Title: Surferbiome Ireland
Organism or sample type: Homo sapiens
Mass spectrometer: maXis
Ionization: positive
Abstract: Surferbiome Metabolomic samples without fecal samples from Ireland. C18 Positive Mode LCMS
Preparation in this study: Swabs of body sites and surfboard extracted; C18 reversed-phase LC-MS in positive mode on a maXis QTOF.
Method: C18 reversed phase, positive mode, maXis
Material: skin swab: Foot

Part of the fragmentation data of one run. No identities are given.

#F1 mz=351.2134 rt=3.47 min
mass/charge           I
    95.0498           3
    97.0231           3
   109.0638           4
   125.0967           3
   133.0856           3
   149.0934           3
   151.0978           3
   155.1043           5
   171.1025           4
   183.0981           4
   222.1491           3
   235.0955           4
   260.1338           3
   291.1267           3
   313.1799           3
   315.1805           3
   332.2144           3
   333.2057           7
   334.2159           3
   349.1641           6
   349.2011           7
   351.2135         100

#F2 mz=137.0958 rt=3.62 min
mass/charge           I
    95.0479          18
    95.0833          49
   109.0998          32
   113.0384          18
   119.0851          19
   120.0431          15
   122.0415          17
   132.1343          17
   137.0936         100

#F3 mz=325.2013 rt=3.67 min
mass/charge           I
    99.0425          60
   107.0466          67
   107.0891          36
   123.0795          46
   131.0471          72
   133.0659          38
   137.0959          37
   143.0706          53
   149.1323          44
   150.0651          49
   153.0894          54
   166.0937          34
   173.0940          47
   175.1101          41
   189.1299          37
   237.1543          37
   291.1579          71
   291.1996          35
   307.1672          92
   309.1833          39
   323.1812          62
   325.2035         100

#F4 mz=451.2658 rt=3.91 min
mass/charge           I
   101.0567           9
   109.0668           8
   123.0807          10
   132.9719           6
   147.0785           6
   161.0600           6
   169.0877           7
   189.1115           6
   199.1242           6
   213.1095           8
   227.1265           6
   244.1300           6
   251.1671           6
   267.1597          10
   335.1745           7
   393.2284           9
   397.2246           6
   417.2330           9
   431.2271          12
   432.2362           6
   449.2475          53
   451.2647         100

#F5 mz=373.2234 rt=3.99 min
mass/charge           I
    85.0663          17
    97.1037          18
   107.0832          34
   118.0404          18
   124.1208          17
   125.0945          20
   127.1137          22
   149.0589          32
   151.1141          18
   153.0885          27
   167.1087          23
   169.0827          22
   189.1127          18
   193.1205          17
   317.2238          25
   337.1646          26
   337.1985          33
   353.2349          25
   354.2211          23
   355.1691          38
   371.2357          27
   373.2212         100

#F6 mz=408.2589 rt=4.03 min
mass/charge           I
    95.0839          11
   111.0790          14
   112.0810           9
   129.0925          11
   131.0824           8
   157.0880          10
   165.0878           9
   171.0995          14
   175.0943          12
   203.1275          10
   213.1110          11
   217.1386           8
   219.1465           8
   245.1349          27
   269.1345          10
   355.2145          16
   356.2144          11
   371.2095           9
   373.2233         100
   374.2256          17
   391.2395          16
   393.2677          10

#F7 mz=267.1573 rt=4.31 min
mass/charge           I
    93.0691          17
   119.0620          21
   139.0738          26
   143.0733          18
   149.0574          18
   151.1139          16
   167.1084          16
   169.0249          19
   174.0967          18
   177.1154          15
   183.1016          15
   194.1076          20
   196.1318          16
   203.1404          16
   211.1205          16
   219.1704          15
   231.1391          17
   248.1254          16
   249.1451          28
   251.1642          21
   260.0896          19
   267.1568         100

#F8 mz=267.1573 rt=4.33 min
mass/charge           I
    96.0779           8
   101.0608          10
   123.0849          12
   127.1306           9
   137.0998          10
   143.0660           9
   147.0811           8
   153.0984           9
   157.1089           9
   161.0955           8
   166.0939           8
   193.1227          10
   195.1332           9
   203.1530           8
   206.1931          10
   208.1415          12
   221.1138           9
   230.1608           8
   231.1425           9
   245.1003          10
   251.1967           9
   267.1593         100

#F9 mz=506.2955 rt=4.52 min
mass/charge           I
   127.0745          11
   163.1101          19
   171.1016          14
   173.0960          10
   177.0967          10
   181.1274          13
   189.1095          14
   191.1080          10
   227.1286         100
   233.0766          17
   245.1363          14
   267.1675          19
   283.1541          36
   305.1438          10
   453.2490          44
   454.2482          14
   471.2604          65
   472.2617          14
   487.2524          11
   504.3035          10
   504.3448          12
   506.2888          12

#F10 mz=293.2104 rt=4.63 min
mass/charge           I
    87.0455          55
    95.0886          61
   109.0636          59
   119.0335          59
   121.0998         100
   127.0751          59
   137.0276          55
   138.1444          69
   143.9613          67
   149.0936          53
   177.1601          65
   180.1118          59
   189.1104          67
   191.1158          72
   193.1268          77
   211.0718          85
   230.1997          54
   231.1689          52
   233.1042          57
   259.1379          55
   273.1755          53
   275.2087          94

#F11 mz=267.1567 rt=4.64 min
mass/charge           I
    81.0740          15
    93.0690          19
   101.0607          17
   105.0689          20
   112.8673          17
   115.0850          17
   122.8724          14
   123.1193          16
   149.0960          15
   161.0954          16
   176.0769          15
   180.0771          24
   189.1296          17
   195.1013          15
   219.1788          17
   225.1071          15
   233.1602          15
   249.1875          17
   250.1423          15
   251.1637          22
   251.2002          17
   267.1557         100

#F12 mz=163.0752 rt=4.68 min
mass/charge           I
    95.0558           4
   104.9483           5
   105.0053           2
   105.0337          25
   120.8558           2
   138.0862           2
   145.0606           7
   152.0181           8
   163.0737         100

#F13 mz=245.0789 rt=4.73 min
mass/charge           I
    95.0848          13
    99.0807          12
   113.9640          12
   119.0857          11
   120.0813          11
   143.1016          12
   149.0985           9
   149.1325           9
   151.1102          11
   165.0886          13
   170.0237          15
   172.1114          13
   191.1443          20
   199.1076           9
   209.1564          20
   210.1536          10
   211.1338          10
   219.0671          11
   221.0931          11
   224.0889          14
   234.1130          11
   245.0778         100

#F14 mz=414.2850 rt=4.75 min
mass/charge           I
    97.1029          40
    99.0427          28
    99.0799          28
   155.1122          26
   183.1412          44
   189.1135          32
   191.1056          32
   193.1588          22
   209.1188         100
   210.1201          24
   211.1272          25
   217.1416          26
   227.1290          78
   245.1420          49
   279.1617          20
   295.2597          21
   379.2506          92
   380.2557          55
   397.2569          41
   399.2371          95
   412.2868          21
   414.2899          27

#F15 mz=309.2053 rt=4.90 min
mass/charge           I
   123.0553          41
   133.0610          34
   137.1070          37
   170.0598          36
   175.1233          38
   179.1073          33
   227.1757          44
   243.1805          62
   245.1909          77
   247.2099          34
   269.1341          36
   273.1744          44
   275.1998          73
   289.1822          37
   290.1918          39
   291.1986          71
   292.1988         100
   293.1383          62
   293.1749          48
   293.2081          68
   307.6695          41
   309.2036          72

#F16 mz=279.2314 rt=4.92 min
mass/charge           I
    81.0712          34
    91.0501          29
    97.0623          29
   109.1035          29
   111.1296          31
   117.0681          47
   131.0966          29
   135.0798          28
   137.1244          32
   151.1109          29
   161.1306          52
   164.1524          28
   165.1267          53
   167.1106          29
   172.1243          40
   192.0934          28
   233.1302          28
   261.2178          28
   262.2220          28
   263.1918          32
   272.1021          33
   279.2288         100

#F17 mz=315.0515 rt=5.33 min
mass/charge           I
    85.9685           4
   100.0613           4
   105.0095          15
   107.0605           4
   125.0713           6
   149.0260         100
   149.1027           6
   150.0278          18
   151.0784           6
   155.0695           5
   163.0365           6
   173.0800           5
   177.0619           4
   184.0429           4
   225.0414           4
   243.1514           7
   263.1418           6
   279.1685          12
   280.1641           4
   281.1467          34
   282.1525           4
   297.1688           4

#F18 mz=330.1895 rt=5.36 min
mass/charge           I
    93.0484           4
    95.0643           6
   105.0091           7
   107.0606           5
   110.0812           4
   125.0673           4
   139.0791           5
   147.0823           3
   149.0260         100
   150.0286           9
   161.0954           3
   165.0949           5
   173.0777           3
   175.0778           4
   181.0836           3
   195.0942           8
   196.0952           4
   268.2017           8
   277.1544          12
   279.1674          13
   295.1604          16
   297.1728           4

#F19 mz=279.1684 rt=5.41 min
mass/charge           I
    81.0539          63
    82.0555          60
   105.0447          69
   107.0581          60
   124.0859          63
   127.0480          63
   127.0806          60
   141.0958          73
   161.0994          61
   164.0793          68
   179.0405          75
   179.0954          64
   193.1094          64
   203.0399          97
   209.0704          68
   216.1357          75
   222.1082          66
   243.1555          89
   259.1115          69
   260.1940          61
   263.1446         100
   263.1701          63

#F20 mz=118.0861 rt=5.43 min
mass/charge           I
   117.0724          17
   118.0661          16
   118.0852         100
   118.1110          19

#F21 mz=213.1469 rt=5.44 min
mass/charge           I
    96.0895          39
   105.0312          38
   106.0344          41
   137.0904          32
   149.0717          52
   149.1324          31
   150.0630         100
   150.0806          37
   151.0636          40
   159.1184          51
   168.1160          46
   178.0448          45
   195.0472          45
   195.1337          44
   196.1230          35
   210.1536          30

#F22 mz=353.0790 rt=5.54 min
mass/charge           I
    91.0578          17
   109.0669          20
   131.0854          21
   138.1282          18
   139.1088          18
   149.0379          18
   155.1046          23
   163.0720          18
   163.1088          17
   165.1525          21
   167.1048          24
   175.1130          33
   187.1503          34
   189.1215          18
   199.1441          19
   223.1581          18
   273.2284          19
   333.2044          21
   334.2137          21
   335.2053          17
   351.2551          17
   353.0779         100

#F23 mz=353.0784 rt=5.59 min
mass/charge           I
    95.0867          39
    99.0794          42
   111.0773          38
   120.0878          39
   157.1013          38
   163.1481          61
   165.1345          37
   167.1099          39
   182.0511          43
   183.1013          44
   195.1439          41
   201.1519          38
   217.1881          37
   221.0723          46
   221.1580          42
   231.1478          42
   232.1402          36
   247.1490          41
   263.2407          36
   331.2969          37
   351.2136          95
   353.0790         100

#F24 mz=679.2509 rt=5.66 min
mass/charge           I
   163.0737           4
   189.1140           5
   223.1327           4
   243.1574           4
   337.1054          59
   337.2294           4
   337.2724           5
   338.1079          15
   344.1521           4
   345.2134           6
   363.1768           4
   364.2535           6
   365.1361         100
   366.1406          30
   367.2426           6
   488.2816           4
   490.2823           4
   625.3845           5
   659.3732           4
   660.4318           4
   677.3828           6
   677.3966           4

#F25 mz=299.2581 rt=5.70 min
mass/charge           I
    96.0897          25
    97.1022          24
   105.0319          29
   109.1023          34
   123.1219          25
   139.1487          24
   141.1301          37
   145.1027          26
   154.8424          25
   155.1011          24
   165.1276          24
   167.1428          41
   179.1821          23
   245.2269          74
   257.2442          27
   263.2020          28
   280.1921          24
   281.1867          46
   281.2464          35
   283.1736          29
   283.2334          23
   299.2550         100

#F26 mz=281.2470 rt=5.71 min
mass/charge           I
    95.0859          65
   119.0886          71
   127.0768          63
   134.1069          55
   139.1464          61
   148.1172          57
   165.1245          89
   173.0804          69
   175.1398          60
   180.1360          62
   197.1547          58
   205.1612          56
   225.1670          55
   242.2801          65
   245.2320          88
   257.1677          72
   263.2386         100
   264.1219          55
   265.1794          67
   265.2441          64
   266.1222          68
   279.2258          57

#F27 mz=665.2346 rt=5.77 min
mass/charge           I
   163.0756           2
   337.1052          93
   337.2326           3
   338.1061          13
   339.1039           3
   348.2316           2
   351.1204         100
   351.1815           2
   351.2097           3
   352.1234          20
   353.0786           5
   353.1273           5
   648.3946           2
   663.3384           4
   663.4142           3

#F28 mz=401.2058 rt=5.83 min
mass/charge           I
    95.0829          12
   137.0649          14
   139.1065          12
   139.1299          15
   145.1013          12
   163.0727          21
   171.1120          12
   181.0923          15
   193.1558          12
   215.1978          12
   226.1703          12
   249.1407          15
   273.2579          12
   345.1464          19
   351.2087          12
   368.2487          13
   383.2447          15
   383.7118          12
   385.2663          17
   399.3020          16
   399.6876          12
   401.2056         100

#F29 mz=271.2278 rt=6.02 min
mass/charge           I
    85.1001           9
    93.0721           9
    97.0661           9
    97.1029          17
    99.0811          14
   100.0822          12
   109.0991           9
   111.1174           8
   113.0958           9
   115.1194           9
   125.9925           9
   129.0928           9
   147.1199          10
   152.1557           8
   153.1282          14
   155.1407          12
   185.0916           9
   201.0876           8
   205.1985          10
   235.2061          13
   253.2178          13
   271.2294         100

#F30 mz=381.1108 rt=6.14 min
mass/charge           I
    99.0449          16
   112.0856          16
   114.0895          12
   121.0966          13
   137.0931          16
   164.1071          17
   179.1053          14
   181.1221          12
   195.1755          14
   201.1609          12
   207.1337          14
   240.1930          12
   297.1691          12
   298.2186          14
   318.2445          13
   361.2415          16
   362.2661          13
   365.2194          13
   365.2599          12
   365.3144          13
   379.2913          15
   381.1119         100

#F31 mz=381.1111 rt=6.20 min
mass/charge           I
    97.0959          12
   110.1076          10
   121.1031           8
   127.1196           9
   135.1195           8
   151.1569           8
   183.0937          10
   240.1959           8
   249.1442           8
   253.1955          11
   259.1642           9
   279.2250           9
   299.2422           8
   307.1685           8
   321.2016          11
   343.2493          12
   345.2520          10
   347.2494           9
   363.3054          14
   365.2847          12
   379.2089           9
   381.1096         100

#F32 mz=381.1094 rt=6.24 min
mass/charge           I
   109.1063          18
   128.1163          17
   133.0843          18
   135.1216          18
   147.0762          17
   165.0885          32
   173.1299          17
   193.0259          18
   209.1205          23
   212.2105          17
   243.8414          20
   249.1311          18
   279.1514          18
   281.1943          17
   291.1441          17
   321.2436          21
   337.2066          19
   355.2171          20
   362.2988          20
   365.2830          20
   379.3165          20
   381.1140         100

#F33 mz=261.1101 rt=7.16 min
mass/charge           I
    87.9903           1
    88.9757           1
   109.0586          12
   125.0969          14
   139.0854          11
   143.1611          16
   149.0961           9
   161.1005          13
   164.0762          10
   183.1014          13
   184.0980          11
   191.1416          15
   197.0960           6
   207.1103          10
   210.1509           3
   217.0564          15
   225.0566           4
   225.1520           9
   227.1489          15
   228.1626          11
   244.1209          15
   261.1108         100

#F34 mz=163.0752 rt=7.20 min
mass/charge           I
   105.0318          49
   106.0425           9
   120.9956           2
   135.9685          16
   163.0732         100

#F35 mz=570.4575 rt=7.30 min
mass/charge           I
    87.0418           9
    97.0996          14
   133.0849          22
   177.1098          15
   184.0843          10
   221.1340          13
   233.0373           9
   252.1300          11
   266.2611          10
   297.1749           9
   312.2922           9
   371.2278          13
   439.1979          16
   500.2921          11
   551.3798          16
   553.4285          26
   554.4323          15
   555.3310           9
   562.3373           9
   567.3893          15
   568.4489          25
   570.4578         100

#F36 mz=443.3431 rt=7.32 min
mass/charge           I
    93.0718          60
   110.0467          48
   111.0458          47
   133.0842          45
   143.0705          49
   185.1339          49
   197.1906          48
   215.1800          43
   225.1613          86
   257.1904          47
   261.1705          47
   271.2699          43
   310.2935          45
   315.0950          61
   381.3076          75
   391.3608          49
   425.3487          67
   427.3188          47
   428.3194          91
   429.3765          43
   441.3333         100
   441.3623          65

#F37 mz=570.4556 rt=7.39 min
mass/charge           I
    85.1025           9
    99.1158          10
   133.0861          31
   157.1228           9
   175.1343          13
   177.1086          17
   186.1300          11
   215.1462          17
   221.2023           9
   233.1709          11
   242.2020          11
   251.1368          11
   273.1920          11
   371.2199          11
   383.3105          12
   389.1783          10
   499.2702          11
   522.3839          10
   553.4290          25
   567.3534          18
   567.4449          11
   570.4544         100

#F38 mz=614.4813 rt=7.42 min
mass/charge           I
    85.1036          19
   108.0541          19
   117.0919          26
   133.0860          36
   155.1021          17
   165.0886          22
   211.1665          17
   237.1583          17
   240.1616          17
   249.1846          18
   276.1506          18
   297.1307          19
   315.1908          17
   319.1771          16
   337.1086          48
   415.2553          18
   430.2769          16
   597.4550          40
   609.8700          16
   611.4103          30
   612.4082          21
   614.4829         100

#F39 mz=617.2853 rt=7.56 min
mass/charge           I
    90.0627          38
   119.0812          38
   133.0835          82
   149.0619          38
   177.1143          51
   269.1365          72
   315.0969          36
   317.1674          49
   318.1689          51
   352.2408          38
   366.1722          45
   375.0491          36
   411.3614          44
   490.2368          37
   532.0046          38
   561.2380          50
   579.4344          51
   597.4507          85
   614.4350          40
   614.4853          99
   615.3982         100
   615.4285          52

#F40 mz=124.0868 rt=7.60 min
mass/charge           I
    87.0494           1
   124.0862         100

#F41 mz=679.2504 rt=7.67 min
mass/charge           I
    83.0513           4
   177.1126           4
   192.9018           4
   209.1263           4
   217.1765           4
   221.1374           4
   233.1438           4
   283.1748           4
   291.1850           4
   299.2039           5
   337.1042          62
   338.1111          17
   365.1362         100
   366.1380          28
   366.7968           4
   367.1437           6
   626.4610           4
   675.4638           9
   676.4141           5
   676.4663           8
   676.5587           8
   677.4692           8

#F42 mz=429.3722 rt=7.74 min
mass/charge           I
   109.0649          20
   109.1023          23
   140.8681          19
   144.8262          20
   155.1146          18
   182.1479          21
   183.1182          20
   213.1280          22
   257.1923          23
   283.1179          18
   283.2350          19
   285.2223          18
   295.2376          23
   310.0876          18
   325.2503          19
   327.2646          23
   335.8645          18
   359.2919          19
   411.3604          33
   427.2628          25
   427.3382          61
   429.3684         100

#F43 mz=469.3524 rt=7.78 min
mass/charge           I
    83.0894           9
    89.0603           9
    95.0836          14
   111.0806           9
   137.1341          11
   149.0889           9
   157.0884          10
   160.1232           8
   168.1550           9
   175.0959          10
   177.1101           9
   203.1815           9
   217.1943           8
   221.1465           8
   313.2847           9
   337.2868           9
   449.3863          24
   450.3819          13
   451.3618          14
   453.3372          14
   467.3408          12
   469.3518         100

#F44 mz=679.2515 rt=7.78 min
mass/charge           I
   209.1954           4
   247.8279           4
   251.7140           4
   269.2509           4
   309.2775           6
   310.2768          10
   323.9038           4
   329.2418           4
   337.1074          53
   338.1082          16
   359.2188           3
   363.7881           4
   364.8885           4
   365.1364         100
   366.1389          27
   366.1944           5
   367.1469          13
   367.2769           4
   368.1422           4
   399.2747           3
   676.4364           5
   677.4650           6

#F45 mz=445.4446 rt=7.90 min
mass/charge           I
    97.1174          16
   107.1036          37
   111.1355          17
   123.0678          16
   189.1584          21
   191.1416          20
   202.2088          19
   233.1958          18
   245.1924          21
   269.2357          32
   273.2254          18
   315.1476          17
   357.3350          17
   389.2384          25
   392.4164          17
   409.4145          66
   410.4215          33
   425.3947          16
   427.4308          43
   428.4294          37
   443.4121          93
   445.4409         100

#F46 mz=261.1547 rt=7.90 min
mass/charge           I
    77.0630           1
   100.0197          10
   139.1023           5
   159.1359          15
   169.1107           3
   182.2034           9
   209.1854           2
   225.1924           5
   227.2061          11
   231.1364          11
   243.1639           6
   243.1975          17
   261.1541         100

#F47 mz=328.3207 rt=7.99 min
mass/charge           I
    81.0328          12
    94.0756          12
   111.0835          10
   113.1293          10
   123.1149          10
   128.1079          13
   141.1276          11
   143.1087          13
   149.0596          19
   149.1290          13
   157.1013          11
   171.0801          11
   177.1310          11
   219.2141          10
   268.1621          13
   275.2163          11
   275.2639          11
   275.3185          13
   310.3040          13
   311.3122          13
   326.3741          26
   328.3183         100

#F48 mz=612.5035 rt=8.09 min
mass/charge           I
    82.0254          37
    89.0591          34
   121.0997          37
   129.1286          39
   131.0671          36
   133.0858         100
   177.0940          62
   177.1115          59
   189.1178          41
   189.1652          35
   231.0269          38
   273.2184          36
   293.2119          35
   299.2564          40
   301.2324          38
   421.3293          41
   425.3456          42
   595.4813          50
   597.4493          35
   597.4613          51
   609.4288          36
   612.4967          92

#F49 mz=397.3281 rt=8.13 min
mass/charge           I
    89.0656           7
    95.0866           6
    96.0914           6
   107.0891           7
   115.0380           6
   151.1442           6
   159.0832           6
   159.1158          12
   173.1297           6
   191.1778           7
   195.1220          11
   241.1975           6
   242.1957           6
   252.1110           6
   255.2123           8
   330.3277           7
   333.1662           6
   379.3189          10
   380.3466           6
   395.2383           7
   395.3691          10
   397.3277         100

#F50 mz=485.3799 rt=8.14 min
mass/charge           I
    81.0697          15
    82.0758          10
    95.0828           9
   103.0648           9
   125.1345           9
   127.1438           9
   139.0781           9
   141.1653          10
   163.1073          10
   167.1097          12
   195.2331          10
   224.2726           9
   227.1235          10
   230.1423           9
   283.1718          13
   376.6649           9
   465.3759          13
   466.3833          13
   467.3663          11
   483.3505          25
   483.4027          14
   485.3759         100

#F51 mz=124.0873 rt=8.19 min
mass/charge           I
    95.0829           8
   124.0864         100

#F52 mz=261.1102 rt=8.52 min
mass/charge           I
   127.0321           8
   138.0419           1
   147.1126           6
   154.1087           5
   163.1103           5
   165.0888           7
   191.0951           6
   191.1461           7
   203.1391           7
   209.1524           7
   225.1451           7
   225.7433           6
   227.1252           7
   227.2001           7
   243.1625           3
   244.1440           8
   245.1416           7
   245.1752           5
   257.9239           4
   261.1100         100

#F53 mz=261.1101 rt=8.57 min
mass/charge           I
   101.0588           9
   113.9322           9
   141.0923           3
   143.1136           5
   150.1758           6
   153.0074           8
   158.9631           3
   166.1298          15
   166.8660           7
   167.1151           8
   176.9301           1
   203.1162           3
   204.1289           9
   206.1160           7
   207.1418           6
   218.1091           9
   225.1457          11
   227.1250          13
   227.1628           8
   243.1560           7
   244.2421          10
   261.1115         100

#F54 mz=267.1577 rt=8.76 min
mass/charge           I
    87.0402          18
    95.0831          14
   102.0125          13
   111.0776           7
   128.1054           2
   145.9529          16
   179.1053          10
   203.1393           9
   205.1273           9
   208.0817          12
   209.1210           9
   212.0402          12
   225.1614          13
   231.1843          18
   233.1595           9
   247.2340          11
   249.1098           9
   249.1437          16
   249.1914           9
   250.1494          10
   267.1563         100

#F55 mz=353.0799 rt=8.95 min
mass/charge           I
    90.9727          25
    98.1054          27
   101.0610          21
   115.1152          38
   128.1504          25
   151.0948          22
   152.0968          26
   173.1565          20
   195.0977          32
   213.1212          23
   217.0598          22
   283.1651          30
   284.1427          21
   311.2688          29
   314.2288          22
   333.2109          21
   333.3016          23
   334.3061          25
   351.1253          30
   351.1765          23
   351.2167         100
   351.3845          20

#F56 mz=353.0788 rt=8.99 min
mass/charge           I
   109.0690          25
   173.1536          19
   202.0129          17
   213.1238          29
   216.9160          29
   216.9570          21
   233.2289          23
   245.0412          17
   270.2792          24
   292.1254          19
   295.1502          16
   324.7628          17
   325.0137          25
   334.2090          23
   334.2994          31
   335.1763          16
   335.2272          16
   335.3264          24
   337.2393          19
   346.3494          20
   351.2172         100
   353.0793          45

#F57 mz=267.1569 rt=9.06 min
mass/charge           I
    99.0763          10
   111.0418          11
   117.0919          15
   124.9769          13
   147.0835           7
   147.1149          11
   149.0986          13
   175.9162          11
   185.1190           9
   209.1091          10
   231.1721          10
   247.1273          12
   249.1417          10
   251.1812          10
   267.1602         100

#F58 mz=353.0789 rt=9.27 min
mass/charge           I
   106.0713          19
   127.1484          24
   134.0976          28
   158.9755          28
   190.9025          13
   199.1412          16
   205.0841          22
   218.9141          19
   226.9601          24
   261.2125          18
   272.2696          22
   284.1554          20
   285.9778          23
   295.1192          15
   296.1514          26
   313.2879          16
   333.1956          15
   334.3029          15
   350.3560          23
   351.1182          29
   351.2107         100
   353.0813          55

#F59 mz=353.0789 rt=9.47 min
mass/charge           I
    90.9765          12
   115.0768          18
   117.0922          12
   133.0274          12
   137.0955          10
   140.1050           9
   150.9322          10
   167.0436          11
   169.0923          12
   216.9218          12
   226.9458           9
   250.9739          17
   261.2197          12
   271.1727          12
   285.9988          12
   309.2033          12
   334.2926           9
   335.2882          15
   351.1239           9
   351.2165         100
   351.2916          12
   353.0787          43

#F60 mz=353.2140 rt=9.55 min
mass/charge           I
    91.0094          23
   133.1379          25
   137.1828          28
   151.1610          14
   157.1967          30
   159.0217          27
   173.2176          13
   174.2002          11
   227.0394          25
   232.9695          19
   250.8556          28
   275.2169          13
   281.2760          15
   309.7202          32
   318.1144          16
   319.7975          25
   333.3058          27
   333.3380          20
   350.3309          18
   351.2513          32
   351.3452         100
   353.2159          52

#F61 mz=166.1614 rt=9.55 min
mass/charge           I
    96.9583           6
   106.9453           7
   107.1008           7
   123.1359           5
   124.1339          35
   125.1155           5
   125.1390           6
   128.9818           2
   133.1196           2
   148.1473           3
   149.1292           5
   149.1510           4
   162.0851           6
   162.9773           6
   166.1622         100

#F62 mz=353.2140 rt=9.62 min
mass/charge           I
   123.0341          17
   140.1253          15
   157.1671          20
   165.1569          14
   217.0018          22
   217.1834          15
   219.0068          21
   219.1775          12
   227.0428          14
   229.2814          19
   230.2307          14
   233.2391          16
   275.1437          20
   284.2542          17
   295.2289          13
   307.1357          16
   311.2820          18
   317.2810          17
   337.3544          12
   351.3093          29
   351.3475         100
   353.2117          67

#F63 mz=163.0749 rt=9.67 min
mass/charge           I
   105.0338         100
   106.0325          34
   110.0824          28
   126.9917           3
   148.0809          30
   163.0784          81
